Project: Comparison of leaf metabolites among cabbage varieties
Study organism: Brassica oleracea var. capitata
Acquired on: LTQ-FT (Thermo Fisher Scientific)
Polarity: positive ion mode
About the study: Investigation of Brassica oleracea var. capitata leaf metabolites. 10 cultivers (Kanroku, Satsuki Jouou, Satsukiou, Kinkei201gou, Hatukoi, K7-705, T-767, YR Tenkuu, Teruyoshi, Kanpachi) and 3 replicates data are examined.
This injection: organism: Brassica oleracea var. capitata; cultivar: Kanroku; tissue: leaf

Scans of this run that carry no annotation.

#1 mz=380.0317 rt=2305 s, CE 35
**Intense, > 30 %** 311.940

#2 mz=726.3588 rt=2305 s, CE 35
**Intense, > 30 %** 613.416, 627.270, 708.713
**Moderate, 5–30 %** 371.069, 415.368, 513.227, 564.535, 596.532, 608.464, 609.423, 614.595, 628.025, 628.703, 678.676, 690.499, 693.351, 707.415
**Faint, ≤ 5 %** 521.204

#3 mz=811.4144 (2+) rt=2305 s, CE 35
**Intense, > 30 %** 680.108, 736.623
**Moderate, 5–30 %** 666.162, 681.063, 722.371, 723.152, 737.557, 788.145, 801.928, 1065.548, 1164.536, 1165.563, 1221.552
**Faint, ≤ 5 %** 727.670, 793.420, 794.108, 1066.503, 1222.621

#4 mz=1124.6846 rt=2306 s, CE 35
**Intense, > 30 %** 1065.671, 1066.651
**Moderate, 5–30 %** 994.548, 995.587, 1105.664, 1106.614
**Faint, ≤ 5 %** 863.497, 1037.702, 1038.803, 1095.614, 1096.707

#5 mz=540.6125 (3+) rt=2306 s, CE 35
**Intense, > 30 %** 327.178, 331.564, 407.922, 449.338, 471.790, 497.891, 522.228, 523.219, 727.434
**Moderate, 5–30 %** 169.141, 288.541, 333.129, 409.062, 430.976, 469.167, 483.197, 513.482, 651.930

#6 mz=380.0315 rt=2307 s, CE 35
**Intense, > 30 %** 311.977

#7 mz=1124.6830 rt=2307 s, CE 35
**Intense, > 30 %** 1065.687, 1066.667
**Moderate, 5–30 %** 994.601, 995.673, 1105.704, 1106.670
**Faint, ≤ 5 %** 1037.768, 1038.724, 1067.608, 1095.636, 1096.760

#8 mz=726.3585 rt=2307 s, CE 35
**Intense, > 30 %** 613.412, 627.590
**Moderate, 5–30 %** 371.422, 473.020, 491.523, 515.527, 540.602, 564.493, 565.486, 584.520, 596.568, 609.527, 614.150, 628.524, 672.758, 680.649, 685.210, 707.551

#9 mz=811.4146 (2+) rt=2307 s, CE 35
**Intense, > 30 %** 680.102, 736.635
**Moderate, 5–30 %** 665.793, 666.554, 680.991, 722.654, 728.116, 737.473, 788.138, 789.085, 793.137, 794.006, 1065.502, 1066.612, 1164.586, 1165.616, 1221.546, 1222.564

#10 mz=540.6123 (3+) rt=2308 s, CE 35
**Intense, > 30 %** 165.144, 255.527, 259.538, 274.222, 430.409, 466.807, 467.434, 484.613, 485.475, 510.354, 513.119, 523.130
**Moderate, 5–30 %** 241.264, 350.377, 355.917, 378.338, 393.137, 418.906

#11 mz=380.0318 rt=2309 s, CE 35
**Intense, > 30 %** 311.952

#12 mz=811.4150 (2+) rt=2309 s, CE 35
**Intense, > 30 %** 680.543, 736.625
**Moderate, 5–30 %** 666.059, 679.804, 722.378, 723.087, 737.525, 788.163, 793.109, 801.909, 1065.471, 1164.534, 1165.544
**Faint, ≤ 5 %** 727.817, 793.931, 1066.458, 1221.526, 1222.566

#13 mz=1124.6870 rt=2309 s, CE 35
**Intense, > 30 %** 1065.681, 1066.665
**Moderate, 5–30 %** 994.586, 995.633, 1105.685, 1106.665
**Faint, ≤ 5 %** 863.501, 1037.674, 1038.725, 1095.635, 1096.696

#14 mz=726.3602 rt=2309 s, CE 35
**Intense, > 30 %** 613.396, 627.594
**Moderate, 5–30 %** 318.756, 333.095, 371.409, 546.308, 608.640, 609.345, 614.331, 624.137, 628.326, 689.429, 694.185, 707.339, 708.423
**Faint, ≤ 5 %** 315.233, 487.145, 612.493

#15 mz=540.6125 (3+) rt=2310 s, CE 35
**Intense, > 30 %** 225.161, 283.842, 467.557, 483.715, 512.186, 522.610, 523.357, 525.384, 679.811
**Moderate, 5–30 %** 182.993, 239.183, 239.989, 274.176, 280.349, 332.465, 349.996, 379.294, 558.669

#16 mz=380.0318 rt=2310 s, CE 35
**Intense, > 30 %** 311.937

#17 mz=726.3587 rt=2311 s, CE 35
**Intense, > 30 %** 613.368
**Moderate, 5–30 %** 315.270, 564.311, 627.776, 628.553, 707.362, 708.212
**Faint, ≤ 5 %** 225.170, 277.348, 348.222, 400.427, 431.127, 553.535, 582.176, 584.431, 596.448, 609.070, 708.908

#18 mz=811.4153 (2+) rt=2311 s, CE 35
**Intense, > 30 %** 680.562, 736.665
**Moderate, 5–30 %** 665.759, 666.364, 679.841, 722.747, 737.459, 788.189, 789.077, 794.101, 801.775, 1065.504, 1066.492, 1164.538, 1165.570, 1221.551, 1222.586
**Faint, ≤ 5 %** 793.090

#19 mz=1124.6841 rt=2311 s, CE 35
**Intense, > 30 %** 1065.661, 1066.663
**Moderate, 5–30 %** 994.613, 995.712, 1105.647, 1106.658
**Faint, ≤ 5 %** 864.580, 1037.713, 1038.673, 1095.597, 1096.734

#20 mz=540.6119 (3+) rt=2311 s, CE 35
**Intense, > 30 %** 736.813
**Moderate, 5–30 %** 182.373, 282.331, 324.581, 341.064, 366.564, 384.113, 405.082, 431.625, 439.218, 443.249, 485.227, 492.326, 522.301, 937.592, 995.428
**Faint, ≤ 5 %** 347.483, 812.143

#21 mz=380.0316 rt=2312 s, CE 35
**Intense, > 30 %** 312.029

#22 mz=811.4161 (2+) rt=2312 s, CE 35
**Intense, > 30 %** 680.163, 736.683
**Moderate, 5–30 %** 666.195, 680.952, 722.657, 737.525, 788.218, 788.964, 793.243, 1066.605, 1164.533, 1165.564, 1221.606, 1222.622
**Faint, ≤ 5 %** 794.075, 802.061, 1065.452, 1166.669

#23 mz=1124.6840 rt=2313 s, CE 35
**Intense, > 30 %** 1065.646, 1066.623
**Moderate, 5–30 %** 994.631, 995.654, 1105.660, 1106.646
**Faint, ≤ 5 %** 863.508, 1037.618, 1038.640, 1095.632, 1096.666

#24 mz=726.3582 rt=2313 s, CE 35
**Intense, > 30 %** 609.384, 613.372, 614.328, 627.414, 707.239, 708.410
**Moderate, 5–30 %** 306.291, 333.243, 347.271, 434.971, 564.801, 596.721, 610.276, 619.543, 628.465, 667.709, 690.527, 709.245

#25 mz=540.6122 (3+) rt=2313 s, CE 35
**Intense, > 30 %** 182.073, 239.145, 269.544, 326.833, 329.395, 352.852, 383.075, 388.272, 408.177, 412.235, 485.597, 512.400, 522.536, 523.515, 527.572, 528.847, 736.531, 809.549

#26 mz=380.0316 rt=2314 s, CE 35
**Intense, > 30 %** 311.965

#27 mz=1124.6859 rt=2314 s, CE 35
**Intense, > 30 %** 1065.694, 1066.676
**Moderate, 5–30 %** 994.800, 995.745, 1105.810, 1106.776
**Faint, ≤ 5 %** 864.482, 1038.676, 1095.658, 1096.694

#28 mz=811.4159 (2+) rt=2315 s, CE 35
**Intense, > 30 %** 680.182, 736.674
**Moderate, 5–30 %** 666.162, 681.042, 723.133, 737.484, 788.219, 788.918, 793.551, 801.991, 1065.528, 1066.577, 1164.522, 1165.473, 1222.623
**Faint, ≤ 5 %** 728.017, 1166.530, 1221.677

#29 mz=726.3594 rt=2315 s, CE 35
**Intense, > 30 %** 613.456
**Moderate, 5–30 %** 273.152, 371.344, 584.505, 596.412, 607.989, 609.395, 614.492, 627.559, 628.558, 707.415, 708.252
**Faint, ≤ 5 %** 351.154, 513.267, 585.604, 632.378, 651.539, 694.418

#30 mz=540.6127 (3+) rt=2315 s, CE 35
**Intense, > 30 %** 262.414, 378.015, 496.571, 522.598
**Moderate, 5–30 %** 220.261, 253.142, 271.730, 273.235, 300.558, 327.177, 341.346, 438.799, 449.226, 460.569, 466.272, 467.336, 482.930, 523.654

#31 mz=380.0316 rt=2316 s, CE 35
**Intense, > 30 %** 311.895

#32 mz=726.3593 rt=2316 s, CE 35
**Intense, > 30 %** 613.331
**Moderate, 5–30 %** 596.322, 609.533, 614.439, 627.403, 628.681, 685.400, 690.432, 707.379, 708.408
**Faint, ≤ 5 %** 333.004, 334.291, 336.244, 371.265, 417.213, 608.450, 631.770, 709.254

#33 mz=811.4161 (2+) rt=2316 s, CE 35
**Intense, > 30 %** 680.100, 736.596
**Moderate, 5–30 %** 665.786, 666.519, 681.008, 722.640, 737.457, 788.139, 789.027, 793.284, 801.889, 1065.528, 1066.595, 1164.567, 1165.579, 1221.585, 1222.558
**Faint, ≤ 5 %** 727.667

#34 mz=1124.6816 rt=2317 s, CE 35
**Intense, > 30 %** 1065.653, 1066.647
**Moderate, 5–30 %** 994.612, 995.682, 1105.648, 1106.642
**Faint, ≤ 5 %** 863.445, 1037.581, 1038.620, 1095.768, 1096.707

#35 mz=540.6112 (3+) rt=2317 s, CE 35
**Intense, > 30 %** 250.170, 327.162, 420.424, 481.624, 490.826, 523.430, 678.998, 679.931
**Moderate, 5–30 %** 167.323, 275.338, 279.241, 308.238, 361.122, 374.413, 405.144, 416.122, 496.313, 509.218

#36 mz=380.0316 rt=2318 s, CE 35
**Intense, > 30 %** 311.954

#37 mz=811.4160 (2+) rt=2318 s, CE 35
**Intense, > 30 %** 680.508, 736.612
**Moderate, 5–30 %** 666.154, 679.795, 722.704, 737.448, 788.294, 793.214, 794.026, 1065.551, 1066.542, 1164.561, 1165.611, 1221.631, 1222.541
**Faint, ≤ 5 %** 723.485, 728.390, 801.727

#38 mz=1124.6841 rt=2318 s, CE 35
**Intense, > 30 %** 1065.652, 1066.662
**Moderate, 5–30 %** 994.547, 995.664, 1105.678, 1106.664
**Faint, ≤ 5 %** 863.482, 864.588, 1037.575, 1038.684, 1062.747, 1095.670, 1096.641

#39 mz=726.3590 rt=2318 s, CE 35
**Intense, > 30 %** 613.451, 627.320, 628.503
**Moderate, 5–30 %** 291.354, 333.161, 401.766, 461.728, 486.542, 564.002, 584.221, 608.536, 612.793, 614.501, 651.701, 689.488, 708.331
**Faint, ≤ 5 %** 591.230, 596.486

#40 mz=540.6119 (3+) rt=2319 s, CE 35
**Intense, > 30 %** 197.004, 227.829, 327.243, 369.596, 374.426, 378.444, 442.284, 496.899, 512.911, 522.883, 524.884, 556.136, 572.403, 727.149
**Moderate, 5–30 %** 327.862, 467.339, 497.640, 511.756

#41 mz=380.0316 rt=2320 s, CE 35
**Intense, > 30 %** 311.932

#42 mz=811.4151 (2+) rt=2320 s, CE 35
**Intense, > 30 %** 680.127, 736.290, 736.966
**Moderate, 5–30 %** 666.147, 680.932, 722.388, 722.999, 738.028, 788.204, 789.071, 793.200, 793.875, 1065.550, 1066.572, 1164.571, 1165.574, 1221.598, 1222.586

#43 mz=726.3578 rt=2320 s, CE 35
**Intense, > 30 %** 613.426
**Moderate, 5–30 %** 291.048, 564.147, 584.291, 609.386, 612.781, 614.532, 627.388, 628.514, 707.459, 708.227, 709.180
**Faint, ≤ 5 %** 353.280, 398.859, 430.392, 484.996, 515.762, 596.433

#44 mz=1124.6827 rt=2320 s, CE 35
**Intense, > 30 %** 1065.618, 1066.604
**Moderate, 5–30 %** 994.537, 995.657, 1105.781, 1106.781
**Faint, ≤ 5 %** 864.490, 1037.659, 1038.724, 1095.606, 1096.671

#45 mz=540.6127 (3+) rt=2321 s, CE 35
**Intense, > 30 %** 522.444, 736.232
**Moderate, 5–30 %** 214.315, 258.491, 297.449, 334.386, 365.225, 365.986, 374.197, 403.519, 479.480, 482.602, 497.270, 509.510, 512.334, 513.159, 745.602, 783.544

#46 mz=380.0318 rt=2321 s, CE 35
**Intense, > 30 %** 311.954

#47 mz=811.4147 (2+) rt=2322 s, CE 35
**Intense, > 30 %** 680.078, 736.600
**Moderate, 5–30 %** 665.714, 666.505, 680.937, 722.632, 737.448, 788.115, 793.130, 794.056, 1065.424, 1066.481, 1164.523, 1165.574, 1221.534
**Faint, ≤ 5 %** 788.894, 801.647, 1222.611

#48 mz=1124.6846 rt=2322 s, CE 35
**Intense, > 30 %** 1065.717, 1066.624
**Moderate, 5–30 %** 994.625, 995.664, 1105.662, 1106.644
**Faint, ≤ 5 %** 863.610, 1037.632, 1038.626, 1095.670, 1096.718

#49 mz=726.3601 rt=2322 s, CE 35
**Intense, > 30 %** 613.453
**Moderate, 5–30 %** 275.181, 321.092, 371.294, 584.622, 595.557, 596.522, 608.677, 609.435, 610.451, 614.397, 627.366, 628.462, 685.253, 707.409, 708.426
**Faint, ≤ 5 %** 333.345, 394.057

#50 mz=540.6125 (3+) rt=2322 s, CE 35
**Intense, > 30 %** 390.993, 522.560, 523.585, 774.269
**Moderate, 5–30 %** 274.093, 327.186, 379.351, 413.174, 443.548, 451.192, 462.521, 464.320, 471.756, 496.684, 497.755, 508.131, 509.177, 736.208

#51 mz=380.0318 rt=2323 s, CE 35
**Intense, > 30 %** 311.946

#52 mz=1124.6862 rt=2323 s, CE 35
**Intense, > 30 %** 1065.710, 1066.644
**Moderate, 5–30 %** 995.606, 1105.726, 1106.667
**Faint, ≤ 5 %** 864.625, 994.676, 1037.658, 1038.759, 1095.681, 1096.710

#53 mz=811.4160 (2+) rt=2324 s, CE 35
**Intense, > 30 %** 680.505, 736.325, 737.031
**Moderate, 5–30 %** 665.894, 666.598, 679.817, 722.722, 727.959, 737.929, 788.167, 788.925, 793.942, 801.771, 1065.432, 1164.539, 1165.564, 1221.625, 1222.580

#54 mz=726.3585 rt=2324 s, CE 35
**Intense, > 30 %** 613.406, 627.311
**Moderate, 5–30 %** 334.142, 453.064, 557.502, 584.459, 585.415, 609.291, 614.424, 628.217, 631.521, 662.708, 707.732, 708.480
**Faint, ≤ 5 %** 361.994, 469.069, 612.102, 703.333

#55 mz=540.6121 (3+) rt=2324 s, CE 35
**Intense, > 30 %** 301.121, 366.430, 390.411, 487.228, 504.473, 522.200
**Moderate, 5–30 %** 278.941, 288.933, 321.514, 395.218, 450.037, 462.619, 492.206, 498.315, 509.572, 512.468, 588.458, 810.304

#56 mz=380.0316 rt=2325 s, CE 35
**Intense, > 30 %** 311.939
**Faint, ≤ 5 %** 310.830

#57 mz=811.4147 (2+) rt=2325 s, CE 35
**Intense, > 30 %** 680.116, 736.592
**Moderate, 5–30 %** 666.080, 681.058, 722.394, 723.104, 737.504, 787.834, 788.540, 793.489, 801.722, 1065.425, 1164.630, 1165.632, 1221.605, 1222.651
**Faint, ≤ 5 %** 727.723, 1066.556

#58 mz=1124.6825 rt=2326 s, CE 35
**Intense, > 30 %** 1065.683, 1066.647
**Moderate, 5–30 %** 994.607, 995.629, 1105.656, 1106.673
**Faint, ≤ 5 %** 863.510, 1037.721, 1038.701, 1061.674, 1095.628, 1096.753

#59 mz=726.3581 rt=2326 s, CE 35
**Intense, > 30 %** 613.510
**Moderate, 5–30 %** 596.477, 608.757, 609.485, 614.516, 624.108, 627.366, 685.360, 708.232
**Faint, ≤ 5 %** 307.242, 395.153, 438.161, 447.255, 468.917, 564.362, 584.503, 612.885, 707.130

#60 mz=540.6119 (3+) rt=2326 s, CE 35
**Intense, > 30 %** 380.315, 523.000
**Moderate, 5–30 %** 195.324, 219.410, 225.152, 239.296, 287.835, 309.261, 346.301, 355.905, 369.091, 395.227, 455.346, 466.263, 509.055, 512.714, 784.019, 808.558

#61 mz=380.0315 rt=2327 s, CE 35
**Intense, > 30 %** 311.944

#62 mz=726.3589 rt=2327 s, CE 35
**Intense, > 30 %** 613.479, 627.448
**Moderate, 5–30 %** 564.126, 578.801, 597.570, 609.003, 610.065, 614.543, 628.391, 680.010, 689.174, 693.579, 707.291, 708.333
**Faint, ≤ 5 %** 537.298, 584.309, 596.413, 652.593

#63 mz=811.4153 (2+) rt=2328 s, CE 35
**Intense, > 30 %** 680.103, 736.589
**Moderate, 5–30 %** 665.879, 666.540, 680.968, 722.358, 723.040, 737.468, 787.852, 788.488, 793.118, 793.992, 801.778, 1065.499, 1164.554, 1165.626, 1221.601, 1222.676

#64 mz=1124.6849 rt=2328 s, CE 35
**Intense, > 30 %** 1065.636, 1066.632
**Moderate, 5–30 %** 994.621, 995.706, 1105.686, 1106.632
**Faint, ≤ 5 %** 863.489, 864.456, 1037.565, 1038.618, 1095.699, 1096.621

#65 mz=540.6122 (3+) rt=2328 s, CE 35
**Intense, > 30 %** 227.390, 327.206, 377.832, 482.954, 513.255, 522.407, 679.944, 736.262
**Moderate, 5–30 %** 210.274, 315.401, 409.983, 441.364, 496.567, 498.475, 506.778, 510.445, 523.009, 523.661

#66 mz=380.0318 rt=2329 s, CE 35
**Intense, > 30 %** 311.946

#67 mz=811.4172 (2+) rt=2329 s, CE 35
**Intense, > 30 %** 679.821, 680.493, 736.323, 737.029
**Moderate, 5–30 %** 666.066, 722.750, 727.727, 787.941, 788.625, 793.246, 794.079, 801.728, 1065.527, 1066.504, 1164.563, 1165.533, 1221.542, 1222.604

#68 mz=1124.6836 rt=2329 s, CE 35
**Intense, > 30 %** 1065.790, 1066.690
**Moderate, 5–30 %** 994.652, 995.740, 1038.605, 1105.794, 1106.721
**Faint, ≤ 5 %** 864.526, 898.588, 899.517, 1095.637, 1096.704

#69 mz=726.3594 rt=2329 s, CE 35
**Intense, > 30 %** 613.469, 627.535
**Moderate, 5–30 %** 330.070, 333.294, 553.461, 588.747, 596.312, 597.339, 609.288, 614.573, 628.470, 664.600, 707.740
**Faint, ≤ 5 %** 285.133, 440.355, 584.462, 612.843, 708.666

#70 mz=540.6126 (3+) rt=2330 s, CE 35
**Intense, > 30 %** 239.260, 243.040, 267.328, 357.185, 379.032, 430.699, 453.453, 469.518, 499.894, 508.989, 522.280, 523.137, 525.543, 625.054, 808.695
**Moderate, 5–30 %** 436.304, 443.010, 449.248

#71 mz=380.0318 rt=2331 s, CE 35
**Intense, > 30 %** 311.889

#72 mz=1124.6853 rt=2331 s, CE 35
**Intense, > 30 %** 1065.658, 1066.647
**Moderate, 5–30 %** 995.638, 1105.808, 1106.699
**Faint, ≤ 5 %** 864.443, 994.605, 1038.641, 1067.576, 1096.667

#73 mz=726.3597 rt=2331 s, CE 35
**Intense, > 30 %** 613.373, 627.396, 708.064
**Moderate, 5–30 %** 349.751, 445.421, 460.401, 469.277, 532.944, 553.347, 596.569, 608.396, 609.449, 614.529, 628.528, 635.948, 675.423, 707.184
**Faint, ≤ 5 %** 584.901

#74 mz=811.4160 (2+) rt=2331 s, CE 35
**Intense, > 30 %** 680.185, 736.684
**Moderate, 5–30 %** 665.788, 666.548, 680.959, 722.652, 737.399, 788.264, 789.001, 793.540, 801.957, 1066.541, 1164.529, 1165.559, 1221.713, 1222.798
**Faint, ≤ 5 %** 1065.494, 1166.566
